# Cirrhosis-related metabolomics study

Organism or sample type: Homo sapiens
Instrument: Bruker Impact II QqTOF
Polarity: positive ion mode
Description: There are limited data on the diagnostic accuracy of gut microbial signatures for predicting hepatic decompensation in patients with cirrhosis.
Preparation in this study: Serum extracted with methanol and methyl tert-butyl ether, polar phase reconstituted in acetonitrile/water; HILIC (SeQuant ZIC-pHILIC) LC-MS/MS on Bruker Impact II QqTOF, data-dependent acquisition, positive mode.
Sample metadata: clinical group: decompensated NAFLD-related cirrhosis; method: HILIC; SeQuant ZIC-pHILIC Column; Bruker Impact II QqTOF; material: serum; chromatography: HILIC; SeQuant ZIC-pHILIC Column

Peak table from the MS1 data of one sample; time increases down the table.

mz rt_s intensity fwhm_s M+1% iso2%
141.046 634 1.2e3 15 - -
106.091 634 8.7e2 29 - -
177.093 637 2.6e3 12 - -
144.071 637 2.1e3 15 - -
292.110 637 1.2e3 18 - -
315.239 637 8.6e2 26 - -
311.208 637 8.0e2 20 - -
669.187 637 7.8e2 17 - -
85.033 637 7.2e2 35 - -
125.076 637 6.6e2 17 - -
248.120 637 6.1e2 12 - -
278.131 640 2.4e3 14 - -
145.055 640 1.6e3 15 - -
124.092 640 1.5e3 19 - -
214.099 640 9.1e2 30 - -
156.082 640 8.7e2 12 - -
266.131 640 8.3e2 11 - -
103.055 640 7.7e2 17 - -
157.176 640 5.2e2 23 - -
117.119 643 2.6e3 21 - -
205.089 643 2.3e3 14 - -
312.118 643 1.4e3 14 - -
367.158 643 8.2e2 13 - -
175.124 643 8.0e2 11 - -
263.092 646 2.5e3 17 - -
275.142 646 8.4e2 9 - -
338.201 646 7.7e2 13 - -
156.033 648 1.7e3 6 - -
617.191 652 5.5e2 10 - -
119.094 652 4.9e2 18 - -
191.072 652 1.0e3 10 - -
291.126 654 1.6e3 31 - -
302.129 654 1.2e3 15 - -
274.097 654 7.3e2 18 - -
169.064 655 1.3e3 12 - -
176.073 655 1.2e3 6 - -
338.199 655 1.1e3 24 - -
316.146 657 5.5e2 9 - -
331.119 658 2.1e3 17 - -
120.071 659 4.2e2 11 - -
